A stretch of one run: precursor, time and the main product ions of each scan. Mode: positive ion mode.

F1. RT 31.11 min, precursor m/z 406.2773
ProductMz    I(rel)
-------------------------
113.0281     0.131
162.9946     0.052
185.0840     0.557
207.0325     0.471
217.0598     0.543
219.0695     0.061
222.9730     0.245
240.9176     0.191
261.0478     0.794
308.2889     0.288
353.0897     1.000
360.3132     0.155
365.1403     0.821
371.0852     0.237
383.1559     0.321

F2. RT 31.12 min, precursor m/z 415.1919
ProductMz    I(rel)
-------------------------
79.0584      0.064
91.0546      0.051
107.0851     0.037
119.0848     1.000
135.0718     0.021
136.9211     0.211
282.1342     0.060
295.1915     0.476
333.1346     0.033
333.1588     0.212
369.1142     0.103

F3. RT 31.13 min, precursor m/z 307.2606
ProductMz    I(rel)
-------------------------
57.0727      0.269
69.0760      0.178
71.0832      0.060
82.9901      1.000
84.9593      0.263
124.9693     0.080
149.0235     0.522
185.0033     0.194
219.8649     0.211
224.8524     0.428

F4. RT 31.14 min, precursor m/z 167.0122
ProductMz    I(rel)
-------------------------
55.9589      0.080
71.9546      0.188
84.9611      1.000
85.0745      0.049
139.1219     0.126

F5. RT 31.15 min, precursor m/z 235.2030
ProductMz    I(rel)
-------------------------
55.0556      0.741
57.0713      0.706
67.0586      0.317
77.0401      0.792
91.0559      0.369
98.9730      0.256
98.9783      1.000
101.0569     0.130
105.0683     0.132
130.8902     0.295
145.0717     0.155
179.0940     0.518
193.9402     0.539

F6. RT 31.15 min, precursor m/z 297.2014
ProductMz    I(rel)
-------------------------
73.0487      0.163
156.8987     0.026
164.9894     0.044
176.9779     0.056
179.0024     0.104
179.0118     0.029
189.0350     0.051
191.0003     0.271
192.9830     0.071
203.0018     0.098
205.0157     0.208
207.0306     0.244
219.8597     0.048
248.9875     0.654
265.0192     0.477
281.0520     1.000
281.0862     0.026

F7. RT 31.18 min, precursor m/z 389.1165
ProductMz    I(rel)
-------------------------
73.0501      0.379
74.0470      0.083
149.0188     0.117
149.0544     0.132
162.9674     0.031
190.9904     0.100
207.0252     0.121
207.0361     0.381
222.9370     0.072
225.0280     0.072
250.9761     0.114
251.9619     0.153
251.9757     0.114
267.0047     0.295
267.9978     1.000
269.9831     0.059
281.0512     0.625
355.0709     0.091
356.0714     0.840

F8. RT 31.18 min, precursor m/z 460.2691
ProductMz    I(rel)
-------------------------
105.0697     0.046
119.0847     1.000
135.0786     0.209
177.1153     0.120

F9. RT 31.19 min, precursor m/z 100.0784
ProductMz    I(rel)
-------------------------
53.0400      0.240
55.0553      0.049
55.0586      0.269
55.9362      0.049
57.9366      1.000
59.9316      0.255
73.9288      0.170
77.0387      0.232
79.0537      0.792
81.0668      0.624
83.9388      0.544
97.9551      0.261

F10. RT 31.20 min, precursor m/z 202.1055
ProductMz    I(rel)
-------------------------
56.9381      0.037
57.9397      0.075
73.9288      0.042
74.9388      0.170
84.0785      0.225
98.9654      0.147
114.9523     0.053
174.1036     0.194
184.0947     0.133
184.1311     1.000

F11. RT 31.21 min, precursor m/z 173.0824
ProductMz    I(rel)
-------------------------
55.9377      0.375
69.0461      0.159
70.0512      0.200
71.0600      0.081
71.0648      0.544
76.0233      0.312
88.0100      0.224
90.9040      1.000
103.0338     0.558
130.0399     0.055

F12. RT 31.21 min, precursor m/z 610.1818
ProductMz    I(rel)
-------------------------
73.0482      0.057
147.0588     0.040
221.0827     0.260
265.0218     0.046
266.9984     0.267
281.0525     0.199
285.0099     0.032
326.9554     0.039
355.0677     1.000
384.9617     0.051
400.9879     0.109
415.0517     0.068
610.1863     0.415

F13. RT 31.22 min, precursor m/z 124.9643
ProductMz    I(rel)
-------------------------
51.0243      0.129
53.0398      0.053
57.9368      1.000
64.9774      0.117
83.9400      0.066
94.0256      0.070

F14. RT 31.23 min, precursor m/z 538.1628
ProductMz    I(rel)
-------------------------
73.0497      0.240
147.0656     0.128
149.0628     0.043
209.0293     0.051
265.0226     0.057
281.0487     1.000
282.0381     0.177
282.0518     0.177
282.0589     0.177
283.0449     0.765
326.9633     0.190
328.9607     0.127
328.9778     0.095
417.0465     0.287
505.1058     0.828
538.1611     0.163

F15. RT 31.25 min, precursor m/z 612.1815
ProductMz    I(rel)
-------------------------
73.0481      0.133
147.0612     0.133
149.0464     0.045
221.0909     0.272
223.0826     0.055
250.9752     0.203
267.0082     0.224
267.9871     0.090
268.0096     0.150
268.9944     0.330
281.0538     0.107
283.0459     0.046
283.0630     0.031
355.0716     0.620
356.0732     0.172
357.0706     1.000
400.0103     0.037
400.9883     0.110
401.9912     0.220
402.9819     0.624
417.0429     0.075
612.1761     0.769

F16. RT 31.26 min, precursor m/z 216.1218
ProductMz    I(rel)
-------------------------
57.0727      0.090
57.9401      0.045
70.0707      0.050
71.0541      0.375
86.1014      0.303
126.0957     1.000
128.0720     0.504
129.0529     0.270
152.1065     0.146
154.0858     0.074
198.1168     0.835

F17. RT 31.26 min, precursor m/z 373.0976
ProductMz    I(rel)
-------------------------
73.0475      0.225
75.0432      0.067
207.0154     0.074
209.0305     0.037
223.9404     0.058
224.9352     0.039
250.9822     0.204
251.9635     0.061
252.9598     0.123
252.9827     0.041
266.9879     0.126
267.0078     0.063
267.0197     0.042
267.9899     0.063
268.0030     0.063
268.9944     1.000
270.9731     0.042
281.0546     0.086
283.0503     0.173
287.0042     0.022
357.0530     0.207
357.0751     0.195

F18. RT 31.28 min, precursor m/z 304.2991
ProductMz    I(rel)
-------------------------
58.0690      0.081
69.0385      0.015
91.0555      0.563
128.8717     0.081
172.8582     0.221
212.2285     0.371
212.2420     0.258
304.3035     1.000

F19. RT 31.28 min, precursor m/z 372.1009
ProductMz    I(rel)
-------------------------
73.0487      0.399
74.0502      0.130
133.0163     0.128
147.0656     0.058
191.9959     0.088
248.9939     0.176
249.9912     0.264
250.9657     0.164
250.9794     0.113
251.9703     0.603
266.0104     0.104
266.0229     0.078
266.9814     0.078
266.9951     0.362
267.9882     0.182
268.0017     0.956
268.9717     0.104
281.0473     0.133
282.0501     0.386
355.0980     0.060
355.1273     0.120
356.0686     1.000

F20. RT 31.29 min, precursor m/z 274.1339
ProductMz    I(rel)
-------------------------
57.0731      0.060
70.0681      0.071
77.0439      0.052
88.0783      0.136
102.0852     0.040
129.0752     0.030
141.0091     0.047
171.0406     0.146
173.0471     0.207
183.0296     0.036
201.0474     1.000
256.2572     0.063
256.2693     0.158
274.1376     0.250

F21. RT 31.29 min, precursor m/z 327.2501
ProductMz    I(rel)
-------------------------
51.0282      0.014
80.9792      0.021
98.9839      0.132
151.0604     0.023
152.0616     0.061
168.0593     0.020
174.9976     0.010
215.0195     0.006
215.0301     0.025
228.0902     0.006
229.0969     0.023
233.0386     0.082
327.2499     1.000

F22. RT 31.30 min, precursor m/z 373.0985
ProductMz    I(rel)
-------------------------
73.0503      0.288
75.0457      0.070
135.0152     0.037
149.0464     0.079
149.0660     0.079
250.9618     0.051
250.9797     0.153
250.9948     0.051
252.9537     0.192
252.9762     0.115
265.0157     0.026
266.9918     0.263
267.0074     0.461
267.9958     0.145
268.9930     1.000
281.0496     0.108
283.0453     0.054
357.0697     0.152
357.0900     0.152

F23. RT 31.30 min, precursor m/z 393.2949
ProductMz    I(rel)
-------------------------
57.0727      0.073
149.0173     0.132
149.0257     0.029
150.0301     0.147
151.0335     0.221
393.2982     1.000

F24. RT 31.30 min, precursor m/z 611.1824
ProductMz    I(rel)
-------------------------
73.0474      0.143
147.0629     0.119
148.0661     0.153
221.0914     0.146
222.0699     0.083
222.0894     0.031
248.9927     0.066
266.9984     0.411
268.0028     0.195
281.0415     0.070
281.0542     0.293
282.0384     0.047
282.0556     0.318
326.9661     0.076
355.0708     0.762
356.0374     0.053
356.0742     0.765
385.9478     0.110
400.9807     0.140
401.9863     0.211
490.0561     0.093
611.1763     1.000

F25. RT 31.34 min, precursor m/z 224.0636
ProductMz    I(rel)
-------------------------
73.0485      0.020
96.9374      0.092
119.9994     0.051
134.0147     0.041
150.0275     0.043
163.9653     0.045
165.9782     0.030
165.9940     0.023
169.8919     0.031
176.9801     0.062
182.9522     0.095
190.9894     0.120
192.0016     0.582
207.0395     0.152
208.0318     1.000

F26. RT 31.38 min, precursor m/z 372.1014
ProductMz    I(rel)
-------------------------
73.0487      0.425
74.0510      0.106
83.0469      0.040
101.0618     0.058
150.0473     0.035
206.9928     0.083
208.0215     0.063
223.9370     0.043
249.9888     0.160
250.9671     0.264
251.9688     0.299
266.0202     0.106
267.0011     0.497
268.0005     1.000
281.0482     0.146
282.0576     0.292
283.2633     0.305
286.0161     0.098
355.1018     0.027
356.0717     0.888

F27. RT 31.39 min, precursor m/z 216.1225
ProductMz    I(rel)
-------------------------
57.0722      0.048
70.0674      0.214
71.0532      0.484
74.9312      0.497
83.0451      0.116
86.0628      0.178
86.0963      0.267
124.0710     0.284
126.0933     1.000
133.9327     0.222
198.1063     0.898
216.1199     0.657

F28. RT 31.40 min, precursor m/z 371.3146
ProductMz    I(rel)
-------------------------
73.0490      0.284
83.0479      0.044
101.0600     0.039
111.0458     0.061
129.0550     0.089
133.0135     0.044
147.0665     0.064
178.9659     0.068
191.0016     0.044
205.0159     0.033
206.9955     0.033
222.9344     0.152
248.9883     0.149
250.9659     0.428
265.0132     0.120
265.0287     0.129
266.9987     1.000
268.9780     0.052
281.0512     0.164
285.0057     0.053
355.0569     0.102
355.0717     0.174

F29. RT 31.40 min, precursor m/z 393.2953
ProductMz    I(rel)
-------------------------
71.0868      0.022
149.0223     0.340
150.0280     0.212
151.0293     0.131
393.2906     1.000

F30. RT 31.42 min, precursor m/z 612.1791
ProductMz    I(rel)
-------------------------
147.0659     0.170
221.0721     0.059
221.0862     0.178
223.0776     0.120
223.0942     0.030
266.9938     0.392
268.9953     0.542
269.0192     0.033
281.0416     0.201
282.0461     0.101
283.0453     0.067
355.0659     0.264
356.0760     0.189
357.0635     1.000
402.9642     0.080
402.9932     0.321
417.0224     0.286
612.1787     0.767

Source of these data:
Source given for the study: vinegar
Instrument: Agilent 5977B,  TripleTOF5600
Run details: material: commercial vinegar
Title: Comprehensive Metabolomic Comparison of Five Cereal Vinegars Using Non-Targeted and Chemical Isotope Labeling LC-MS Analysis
